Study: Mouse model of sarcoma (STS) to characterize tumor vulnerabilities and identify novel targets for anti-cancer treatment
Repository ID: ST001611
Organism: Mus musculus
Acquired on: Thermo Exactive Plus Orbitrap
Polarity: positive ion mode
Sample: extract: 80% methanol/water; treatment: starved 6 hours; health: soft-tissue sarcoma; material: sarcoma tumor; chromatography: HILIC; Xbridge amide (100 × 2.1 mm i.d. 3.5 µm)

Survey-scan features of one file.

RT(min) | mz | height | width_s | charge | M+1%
3.11 | 454.293 | 2.6e6 | 9 | 1 | 21
3.11 | 414.322 | 9.5e5 | 7 | 1 | 24
3.14 | 316.249 | 2.0e6 | 9 | 1 | 18
3.18 | 192.160 | 5.5e5 | 15 | 1 | 10
3.24 | 242.100 | 9.8e5 | 13 | 1 | 9
3.33 | 139.050 | 6.7e5 | 13 | - | -
3.55 | 804.554 | 3.0e6 | 26 | 1 | 50
3.55 | 440.410 | 1.6e6 | 23 | 1 | 29
3.59 | 139.050 | 1.3e6 | 8 | 1 | 7
3.61 | 220.118 | 1.0e7 | 11 | 1 | 10
3.65 | 830.570 | 5.6e6 | 20 | 1 | 51
3.65 | 288.217 | 1.6e6 | 11 | 1 | 16
3.65 | 788.523 | 9.2e5 | 20 | 1 | 48
3.70 | 780.554 | 3.1e6 | 32 | 1 | 48
3.74 | 137.046 | 9.4e5 | 4 | - | -
3.80 | 137.046 | 7.8e6 | 5 | - | -
3.87 | 730.538 | 1.4e6 | 29 | 1 | 45
3.87 | 136.062 | 7.5e5 | 16 | 1 | 2
3.89 | 137.046 | 1.6e7 | 5 | - | -
3.96 | 703.575 | 4.7e6 | 25 | 1 | 43
3.98 | 138.049 | 1.1e6 | 13 | - | -
4.00 | 114.066 | 1.1e7 | 5 | 1 | 4
4.00 | 118.086 | 1.4e6 | 9 | - | -
4.06 | 756.553 | 6.1e6 | 31 | 1 | 46
4.09 | 139.050 | 5.9e5 | 10 | 1 | 7
4.13 | 300.290 | 5.9e5 | 12 | 1 | 22
4.15 | 114.066 | 2.2e7 | 9 | 1 | 5
4.17 | 89.618 | 7.8e5 | 13 | - | -
4.22 | 227.125 | 7.9e5 | 17 | 1 | 8
4.24 | 114.066 | 2.3e7 | 11 | - | -
4.24 | 268.104 | 1.4e6 | 20 | 1 | 11
4.26 | 89.730 | 5.1e5 | 8 | - | -
4.44 | 806.569 | 3.2e7 | 34 | 1 | 50
4.44 | 118.086 | 1.7e6 | 80 | - | -
4.44 | 89.618 | 1.6e6 | 31 | - | -
4.44 | 764.523 | 6.1e5 | 37 | 1 | 45
4.44 | 306.291 | 5.4e5 | 7 | 1 | 18
4.48 | 89.729 | 6.9e5 | 23 | - | -
4.53 | 280.275 | 1.1e6 | 7 | 1 | 19
4.62 | 171.149 | 7.2e5 | 56 | - | -
4.64 | 252.244 | 1.8e6 | 7 | 1 | 14
4.64 | 398.259 | 6.7e5 | 7 | 1 | 27
4.67 | 260.186 | 2.9e6 | 21 | 1 | 13
4.69 | 832.585 | 2.0e6 | 40 | 1 | 51
4.69 | 294.254 | 1.7e6 | 6 | 1 | 18
4.71 | 89.730 | 5.1e5 | 17 | - | -
4.78 | 224.212 | 2.1e6 | 7 | 1 | 15
4.78 | 209.201 | 1.4e6 | 7 | 1 | 13
4.83 | 198.197 | 3.0e6 | 7 | 1 | 12
4.83 | 185.111 | 1.1e6 | 7 | 1 | 9
4.90 | 112.051 | 5.8e5 | 21 | - | -
4.93 | 86.951 | 9.1e5 | 41 | 1 | 2
4.93 | 212.118 | 6.6e5 | 7 | 1 | 15
4.95 | 782.569 | 1.7e7 | 41 | 1 | 50
4.95 | 808.581 | 4.8e6 | 81 | - | -
4.95 | 732.554 | 4.5e6 | 45 | 1 | 44
4.95 | 790.574 | 8.4e5 | 38 | 1 | 53
4.97 | 182.190 | 6.2e6 | 7 | 1 | 13
4.97 | 130.159 | 1.9e6 | 7 | 1 | 7
5.05 | 170.165 | 3.8e6 | 7 | 1 | 9
5.12 | 155.154 | 1.5e6 | 7 | 1 | 9
5.14 | 212.176 | 2.1e6 | 8 | 1 | 12
5.14 | 84.396 | 5.3e5 | 6 | - | -
5.16 | 184.073 | 7.2e5 | 76 | 1 | 6
5.23 | 758.569 | 2.9e7 | 53 | 1 | 46
5.23 | 809.588 | 2.3e6 | 55 | - | -
5.23 | 84.285 | 1.6e6 | 19 | - | -
5.23 | 84.396 | 7.1e5 | 14 | - | -
5.25 | 137.046 | 1.1e7 | 11 | 1 | 5
5.32 | 138.049 | 6.5e5 | 22 | 1 | 3
5.32 | 171.149 | 5.9e5 | 8 | - | -
5.35 | 269.088 | 1.6e6 | 26 | 1 | 11
5.41 | 760.575 | 3.6e6 | 51 | - | -
5.41 | 84.285 | 1.6e6 | 28 | - | -
5.41 | 84.396 | 7.1e5 | 18 | - | -
5.48 | 731.606 | 8.6e5 | 44 | 1 | 44
5.48 | 761.578 | 6.7e5 | 52 | - | -
5.62 | 784.584 | 7.1e6 | 52 | 1 | 48
5.67 | 246.170 | 1.8e6 | 31 | 1 | 13
5.82 | 111.092 | 6.2e5 | 24 | - | -
6.01 | 171.149 | 8.0e5 | 75 | - | -
6.13 | 86.096 | 8.6e5 | 12 | - | -
6.16 | 118.086 | 8.4e5 | 10 | - | -
6.28 | 166.086 | 7.2e5 | 4 | - | -
6.33 | 810.600 | 7.4e5 | 57 | 1 | 49
6.36 | 112.051 | 2.1e6 | 25 | 1 | 5
6.41 | 244.093 | 7.7e5 | 25 | 1 | 9
6.43 | 834.601 | 1.3e6 | 37 | - | -
6.48 | 166.086 | 9.1e6 | 10 | 1 | 10
6.50 | 111.092 | 7.7e5 | 63 | 1 | 6
6.52 | 202.180 | 2.9e6 | 17 | 1 | 12
6.55 | 188.071 | 4.7e6 | 18 | 1 | 12
6.55 | 205.097 | 3.2e6 | 18 | 1 | 12
6.55 | 103.054 | 8.7e5 | 11 | - | -
6.55 | 835.604 | 7.1e5 | 37 | 1 | 31
6.57 | 114.066 | 5.6e5 | 62 | - | -
6.59 | 166.086 | 1.3e7 | 17 | 1 | 10
6.59 | 120.081 | 1.2e7 | 21 | 1 | 9
6.59 | 760.584 | 3.2e6 | 35 | 1 | 46
6.59 | 734.570 | 1.4e6 | 30 | 1 | 43
6.64 | 86.096 | 3.5e6 | 10 | - | -
6.70 | 232.154 | 1.5e7 | 15 | 1 | 12
6.75 | 267.059 | 8.1e5 | 10 | 1 | 10
6.77 | 132.102 | 2.2e7 | 10 | 1 | 7
6.77 | 86.096 | 8.7e6 | 5 | 1 | 0
6.81 | 86.096 | 7.8e6 | 15 | 1 | 0
6.83 | 146.118 | 1.2e6 | 9 | 1 | 8
6.83 | 142.035 | 8.9e5 | 9 | - | -
6.83 | 165.051 | 5.2e5 | 10 | - | -
6.85 | 133.105 | 1.1e6 | 12 | - | -
6.90 | 136.062 | 1.8e6 | 25 | 1 | 6
6.92 | 100.112 | 1.5e6 | 4 | - | -
6.92 | 130.086 | 5.6e5 | 13 | 1 | 6
6.94 | 189.074 | 9.5e5 | 11 | 1 | 7
6.94 | 150.113 | 5.9e5 | 13 | 1 | 7
6.96 | 86.096 | 7.7e6 | 11 | - | -
6.96 | 142.035 | 1.2e6 | 8 | - | -
6.96 | 276.181 | 1.1e6 | 8 | 1 | 14
6.99 | 100.112 | 9.8e6 | 5 | 1 | 0
6.99 | 101.115 | 6.5e5 | 8 | 1 | 2
6.99 | 83.086 | 6.4e5 | 8 | 1 | 7
7.01 | 133.105 | 8.3e5 | 5 | - | -
7.03 | 118.086 | 1.9e7 | 4 | - | -
7.03 | 140.002 | 1.5e6 | 15 | - | -
7.03 | 158.013 | 6.6e5 | 25 | 1 | 4
7.03 | 158.118 | 6.6e5 | 5 | 1 | 9
7.03 | 246.095 | 6.4e5 | 8 | - | -
7.07 | 104.053 | 5.6e5 | 5 | 1 | 4
7.10 | 118.086 | 8.0e7 | 5 | 1 | 4
7.10 | 218.139 | 1.0e7 | 8 | 1 | 11
7.10 | 150.058 | 5.8e6 | 11 | 1 | 6
7.10 | 140.068 | 3.8e6 | 8 | 1 | 5
7.10 | 257.147 | 2.9e6 | 7 | 1 | 10
7.10 | 156.042 | 1.8e6 | 8 | 1 | 5
7.10 | 235.165 | 1.6e6 | 7 | 1 | 10
7.12 | 144.102 | 4.5e6 | 8 | 1 | 7
7.12 | 119.090 | 4.3e6 | 7 | 1 | 2
7.12 | 133.032 | 2.0e6 | 10 | 1 | 5
7.14 | 98.975 | 2.8e6 | 18 | 1 | 2
7.14 | 142.035 | 1.6e6 | 12 | 1 | 4
7.14 | 124.024 | 1.5e6 | 15 | 1 | 5
7.16 | 140.002 | 2.0e6 | 9 | 1 | 5
7.16 | 165.051 | 1.2e6 | 21 | 1 | 4
7.16 | 128.016 | 8.7e5 | 11 | - | -
7.18 | 162.076 | 7.0e5 | 8 | 1 | 5
7.20 | 168.044 | 7.1e6 | 7 | 1 | 3
7.20 | 108.011 | 5.4e6 | 4 | - | -
7.22 | 126.022 | 5.9e8 | 5 | - | -
7.22 | 138.055 | 3.0e6 | 10 | - | -
7.26 | 251.037 | 8.9e7 | 8 | 1 | 4
7.26 | 501.066 | 2.7e7 | 8 | 1 | 11
7.26 | 143.049 | 7.1e6 | 8 | 1 | 3
7.26 | 126.018 | 5.6e6 | 9 | - | -
7.26 | 876.110 | 5.5e6 | 8 | 1 | 41
7.26 | 751.095 | 4.9e6 | 8 | 1 | 38
7.26 | 127.021 | 4.6e6 | 10 | - | -
7.26 | 813.603 | 2.1e6 | 7 | 1 | 74
7.26 | 689.089 | 1.8e6 | 7 | 1 | 55
7.26 | 697.101 | 1.5e6 | 7 | 1 | 60
7.26 | 759.608 | 1.3e6 | 7 | 1 | 46
7.26 | 768.122 | 1.2e6 | 6 | 1 | 70
7.26 | 751.596 | 9.7e5 | 7 | 1 | 55
7.26 | 876.611 | 9.3e5 | 6 | 1 | 54
7.26 | 252.035 | 7.4e5 | 8 | - | -
7.26 | 563.573 | 7.3e5 | 8 | 1 | 57
7.26 | 822.116 | 6.7e5 | 7 | 2 | 51
7.26 | 398.033 | 6.2e5 | 10 | - | -
7.26 | 697.602 | 5.8e5 | 8 | 1 | 60
7.26 | 768.622 | 5.1e5 | 7 | 1 | 55
7.28 | 626.080 | 3.1e7 | 8 | 1 | 17
7.28 | 128.017 | 3.0e7 | 8 | 1 | 2
7.28 | 126.020 | 1.8e7 | 12 | - | -
7.28 | 127.025 | 1.4e7 | 10 | - | -
7.28 | 108.011 | 1.0e7 | 8 | 1 | 2
7.28 | 376.051 | 9.9e6 | 8 | 1 | 6
7.28 | 74.096 | 7.0e6 | 8 | 1 | 4
7.28 | 688.588 | 4.4e6 | 7 | 1 | 56
7.28 | 126.027 | 3.9e6 | 10 | 1 | 18
7.28 | 148.004 | 2.9e6 | 10 | - | -
7.28 | 127.019 | 2.2e6 | 10 | - | -
7.28 | 814.104 | 1.0e6 | 7 | 2 | 155
7.28 | 629.079 | 9.8e5 | 8 | - | -
7.28 | 626.581 | 9.2e5 | 8 | 1 | 55
7.28 | 518.093 | 8.8e5 | 8 | 1 | 14
7.28 | 634.594 | 7.5e5 | 7 | 1 | 58
7.28 | 630.073 | 6.7e5 | 8 | 1 | 20
7.28 | 773.077 | 6.1e5 | 9 | - | -
7.30 | 182.081 | 5.6e6 | 8 | 1 | 11
7.30 | 126.028 | 4.0e6 | 9 | - | -
7.30 | 136.076 | 1.8e6 | 7 | 1 | 8
7.30 | 165.055 | 1.5e6 | 8 | 1 | 10
7.30 | 387.036 | 8.9e5 | 9 | 2 | 36
7.30 | 395.025 | 8.6e5 | 10 | 2 | 26
7.30 | 123.044 | 7.1e5 | 8 | - | -
7.32 | 72.081 | 5.5e6 | 6 | 1 | 4
7.32 | 243.101 | 1.9e6 | 6 | - | -
7.32 | 119.090 | 8.3e5 | 8 | - | -
7.32 | 413.998 | 8.0e5 | 11 | - | -
7.32 | 493.131 | 7.5e5 | 5 | - | -
7.32 | 270.010 | 7.3e5 | 10 | - | -
7.32 | 398.021 | 5.8e5 | 10 | 1 | 27
7.32 | 288.984 | 5.4e5 | 11 | - | -
7.32 | 523.049 | 5.4e5 | 10 | - | -
7.34 | 189.018 | 8.7e5 | 7 | 1 | 11
7.34 | 204.995 | 7.4e5 | 8 | - | -
7.34 | 127.098 | 7.0e5 | 6 | - | -
7.34 | 163.969 | 6.5e5 | 14 | - | -
7.34 | 85.028 | 5.7e5 | 5 | - | -
7.35 | 262.165 | 3.2e6 | 7 | 1 | 14
7.37 | 116.071 | 5.8e7 | 5 | 1 | 6
7.37 | 72.081 | 4.5e6 | 6 | - | -
7.37 | 70.065 | 2.8e6 | 5 | 1 | 8
7.37 | 174.149 | 1.0e6 | 7 | 1 | 9
7.39 | 204.123 | 3.4e8 | 7 | 1 | 10
7.39 | 407.239 | 3.0e6 | 5 | 1 | 20
7.39 | 226.105 | 1.7e6 | 6 | 1 | 10
7.39 | 214.039 | 8.0e5 | 6 | - | -
7.39 | 144.102 | 6.8e5 | 7 | - | -
7.39 | 145.050 | 6.4e5 | 7 | 1 | 3
7.41 | 70.065 | 2.9e6 | 6 | 1 | 8
7.41 | 140.002 | 2.7e6 | 17 | 1 | 4
7.41 | 432.271 | 2.7e6 | 5 | 1 | 22
7.41 | 124.025 | 2.5e6 | 14 | 1 | 14
7.41 | 130.086 | 1.3e6 | 7 | 1 | 5
7.43 | 98.975 | 4.1e6 | 9 | 1 | 2
7.43 | 127.098 | 1.1e6 | 6 | - | -
7.45 | 229.155 | 1.7e8 | 6 | 1 | 12
7.45 | 457.302 | 3.1e6 | 5 | 1 | 24
7.45 | 251.137 | 1.5e6 | 6 | 1 | 11
7.45 | 230.152 | 1.4e6 | 6 | - | -
7.45 | 588.111 | 7.0e5 | 6 | 1 | 22
7.45 | 198.098 | 5.4e5 | 8 | 1 | 8
7.47 | 205.068 | 2.4e6 | 6 | 1 | 7
7.47 | 165.051 | 1.4e6 | 18 | 1 | 5
7.47 | 99.092 | 8.6e5 | 8 | 1 | 8
7.47 | 279.039 | 7.6e5 | 10 | 1 | 9
7.47 | 263.061 | 6.0e5 | 10 | 1 | 15
7.49 | 203.053 | 1.7e7 | 6 | 1 | 6
7.49 | 219.027 | 1.9e6 | 6 | 1 | 5
7.49 | 383.116 | 6.6e5 | 6 | 1 | 13
7.51 | 248.149 | 2.5e7 | 7 | 1 | 12
7.51 | 241.155 | 5.1e6 | 7 | 1 | 12
7.51 | 142.035 | 1.7e6 | 17 | 1 | 4
7.51 | 127.098 | 1.6e6 | 10 | 1 | 5
7.51 | 332.164 | 9.6e5 | 9 | 1 | 16
7.54 | 88.076 | 1.7e6 | 5 | - | -
7.54 | 218.139 | 1.2e6 | 6 | 1 | 10
7.54 | 99.092 | 8.4e5 | 10 | 1 | 8
7.54 | 158.013 | 6.6e5 | 16 | 1 | 5
7.54 | 252.078 | 6.2e5 | 5 | - | -
7.54 | 268.052 | 5.6e5 | 5 | - | -
7.56 | 241.011 | 2.0e6 | 6 | 1 | 6
7.56 | 104.071 | 1.3e6 | 7 | 1 | 4
7.56 | 328.223 | 9.3e5 | 7 | 1 | 17
7.56 | 306.076 | 8.2e5 | 6 | 1 | 7
7.56 | 259.021 | 5.9e5 | 7 | - | -
7.58 | 230.096 | 5.2e6 | 6 | 1 | 10
7.58 | 98.984 | 4.4e6 | 5 | - | -
7.58 | 262.129 | 1.0e6 | 5 | - | -
7.58 | 305.098 | 6.6e5 | 5 | 1 | 14
7.58 | 183.044 | 5.4e5 | 7 | - | -
7.58 | 186.106 | 5.3e5 | 6 | 1 | 10
7.60 | 560.079 | 5.5e6 | 5 | 1 | 16
7.62 | 348.070 | 3.8e7 | 7 | 1 | 10
7.62 | 98.984 | 3.0e7 | 6 | - | -
7.62 | 173.021 | 1.9e7 | 6 | 1 | 3
7.62 | 88.076 | 1.0e7 | 7 | 1 | 4
7.62 | 118.086 | 7.9e6 | 17 | - | -
7.62 | 136.062 | 2.0e6 | 8 | 1 | 5
7.62 | 345.035 | 1.6e6 | 5 | 1 | 12
7.62 | 608.089 | 1.2e6 | 6 | 1 | 21
7.62 | 195.003 | 8.4e5 | 6 | - | -
7.62 | 204.087 | 7.0e5 | 5 | - | -
7.62 | 198.124 | 5.2e5 | 5 | - | -
7.64 | 84.044 | 1.0e7 | 6 | 1 | 6
7.64 | 248.113 | 4.4e6 | 5 | 1 | 11
7.64 | 194.118 | 1.2e6 | 14 | 1 | 11
7.64 | 143.082 | 1.1e6 | 5 | - | -
7.64 | 171.005 | 7.4e5 | 7 | - | -
7.64 | 247.094 | 6.3e5 | 11 | 1 | 12
7.64 | 241.049 | 5.3e5 | 5 | - | -
7.66 | 308.091 | 8.9e7 | 5 | 1 | 11
7.66 | 148.060 | 7.2e7 | 3 | 1 | 6
7.66 | 130.050 | 2.1e7 | 5 | 1 | 6
7.66 | 102.055 | 4.2e6 | 5 | 1 | 5
7.66 | 110.027 | 3.7e6 | 5 | - | -
7.66 | 325.043 | 1.8e6 | 6 | 1 | 9
7.66 | 179.049 | 1.4e6 | 5 | - | -
7.66 | 696.117 | 1.1e6 | 6 | - | -
7.66 | 146.081 | 1.1e6 | 5 | - | -
7.66 | 166.086 | 9.6e5 | 6 | - | -
7.66 | 330.073 | 7.0e5 | 6 | - | -
7.66 | 326.108 | 6.9e5 | 6 | - | -
7.66 | 290.135 | 6.2e5 | 6 | - | -
7.66 | 233.059 | 5.4e5 | 5 | - | -
7.67 | 496.108 | 5.6e6 | 5 | 1 | 17
7.67 | 656.138 | 3.8e6 | 5 | - | -
7.67 | 98.975 | 1.1e6 | 5 | - | -
7.67 | 97.028 | 1.0e6 | 7 | 1 | 8
7.67 | 521.069 | 9.8e5 | 5 | - | -
7.69 | 349.054 | 8.4e7 | 6 | 1 | 11
7.69 | 137.046 | 5.0e7 | 6 | 1 | 5
7.69 | 697.101 | 1.2e7 | 5 | 1 | 25
7.69 | 262.129 | 2.0e6 | 5 | - | -
7.69 | 233.067 | 1.2e6 | 6 | - | -
7.69 | 371.036 | 1.2e6 | 6 | - | -
7.69 | 138.043 | 6.5e5 | 5 | - | -
7.69 | 438.102 | 5.4e5 | 3 | - | -
7.69 | 140.995 | 5.3e5 | 6 | - | -
7.71 | 480.124 | 2.4e7 | 5 | 1 | 15
7.71 | 212.043 | 3.3e6 | 5 | - | -
7.71 | 134.045 | 2.5e6 | 5 | - | -
7.71 | 213.016 | 8.9e5 | 6 | - | -
7.71 | 249.156 | 8.5e5 | 6 | - | -
7.71 | 356.076 | 7.9e5 | 5 | - | -
7.73 | 611.193 | 5.8e6 | 5 | 1 | 20
7.73 | 742.263 | 1.5e6 | 5 | 1 | 26
7.75 | 133.080 | 8.8e7 | 8 | 1 | 1
7.75 | 90.055 | 3.5e7 | 8 | 1 | 3
7.75 | 492.194 | 2.3e6 | 6 | 1 | 19
7.75 | 623.262 | 1.4e6 | 6 | 1 | 24
7.75 | 72.055 | 7.8e5 | 7 | - | -
7.75 | 578.417 | 7.1e5 | 7 | 1 | 33
7.75 | 852.308 | 6.9e5 | 5 | - | -
7.75 | 87.055 | 6.0e5 | 6 | - | -
7.77 | 132.077 | 2.0e9 | 6 | 1 | 4
7.77 | 263.146 | 1.5e8 | 6 | 1 | 8
7.77 | 133.074 | 2.1e7 | 7 | 1 | 4
7.77 | 525.286 | 1.9e7 | 5 | 1 | 20
7.77 | 114.066 | 1.4e7 | 7 | 1 | 4
7.77 | 394.216 | 4.4e6 | 6 | 1 | 13
7.77 | 264.143 | 2.7e6 | 6 | - | -
7.77 | 754.331 | 1.6e6 | 5 | - | -
7.77 | 154.059 | 1.5e6 | 9 | - | -
7.77 | 656.355 | 1.3e6 | 5 | - | -
7.77 | 115.050 | 7.9e5 | 7 | - | -
7.77 | 885.402 | 7.0e5 | 5 | - | -
7.79 | 654.246 | 3.5e6 | 6 | 1 | 23
7.79 | 785.315 | 1.8e6 | 6 | 1 | 26
7.79 | 795.186 | 1.5e6 | 6 | - | -
7.79 | 136.048 | 1.1e6 | 8 | - | -
7.79 | 559.106 | 8.6e5 | 7 | 1 | 9
7.81 | 664.117 | 4.5e6 | 6 | 1 | 30
7.81 | 109.028 | 4.5e6 | 7 | 1 | 7
7.83 | 162.113 | 2.4e8 | 6 | 1 | 8
7.83 | 104.107 | 3.8e7 | 3 | - | -
7.83 | 428.037 | 2.7e6 | 11 | 1 | 14
7.83 | 76.039 | 2.6e6 | 3 | 1 | 7
7.83 | 392.107 | 1.8e6 | 6 | 1 | 11
7.83 | 123.055 | 1.0e6 | 11 | - | -
7.83 | 163.110 | 9.0e5 | 5 | - | -
7.83 | 85.028 | 8.7e5 | 3 | - | -
7.83 | 175.108 | 5.8e5 | 6 | - | -
7.83 | 102.091 | 5.6e5 | 7 | - | -
7.85 | 243.027 | 1.7e7 | 7 | 1 | 7
7.85 | 74.060 | 1.4e6 | 5 | - | -
7.85 | 350.085 | 1.3e6 | 7 | - | -
7.85 | 489.115 | 9.1e5 | 6 | 1 | 17
7.85 | 81.034 | 6.4e5 | 8 | - | -
7.85 | 781.097 | 6.2e5 | 5 | - | -
7.85 | 140.995 | 6.1e5 | 6 | - | -
7.87 | 336.069 | 2.4e7 | 5 | 1 | 8
7.87 | 127.039 | 2.3e7 | 7 | 1 | 7
7.87 | 225.016 | 1.8e7 | 7 | 1 | 7
7.87 | 521.067 | 1.5e7 | 6 | 1 | 14
7.87 | 261.037 | 1.4e7 | 6 | 1 | 7
7.87 | 207.005 | 9.8e6 | 7 | 1 | 7
7.87 | 120.066 | 7.5e6 | 7 | 1 | 4
7.87 | 76.076 | 5.5e6 | 6 | 1 | 3
7.87 | 380.095 | 4.8e6 | 6 | 1 | 12
7.87 | 278.064 | 3.8e6 | 7 | 1 | 7
7.87 | 503.057 | 2.4e6 | 6 | 1 | 14
7.87 | 283.019 | 2.3e6 | 8 | 1 | 7
7.87 | 102.055 | 1.2e6 | 12 | 1 | 4
7.87 | 129.066 | 7.9e5 | 5 | - | -
7.87 | 609.085 | 6.0e5 | 6 | - | -
7.88 | 98.984 | 2.1e7 | 8 | - | -
7.88 | 322.071 | 3.4e6 | 6 | 1 | 9
7.88 | 613.159 | 1.5e6 | 6 | 1 | 25
7.88 | 339.097 | 1.3e6 | 6 | 1 | 10
7.88 | 151.144 | 9.4e5 | 5 | - | -
7.88 | 105.104 | 7.3e5 | 14 | - | -
7.88 | 348.071 | 6.0e5 | 19 | 1 | 12
7.90 | 229.155 | 5.9e7 | 7 | 1 | 12
7.90 | 74.060 | 1.2e6 | 6 | - | -
7.90 | 230.152 | 5.3e5 | 7 | - | -
7.92 | 104.107 | 2.3e8 | 8 | 1 | 5
7.92 | 508.003 | 1.7e6 | 7 | 1 | 12
7.92 | 98.975 | 1.4e6 | 8 | - | -
7.92 | 407.106 | 1.3e6 | 7 | 1 | 12
7.92 | 529.973 | 7.6e5 | 7 | 1 | 19
7.94 | 130.050 | 1.2e8 | 5 | 1 | 6
7.96 | 258.110 | 1.8e8 | 6 | 1 | 9
7.96 | 147.077 | 1.5e8 | 7 | 1 | 0
7.96 | 148.080 | 7.8e6 | 7 | 1 | 2
7.96 | 169.058 | 2.8e6 | 8 | 1 | 5
7.96 | 101.071 | 2.3e6 | 7 | 1 | 4
7.96 | 280.092 | 2.2e6 | 6 | 1 | 7
7.96 | 515.213 | 2.1e6 | 5 | - | -
7.96 | 104.111 | 1.6e6 | 10 | - | -
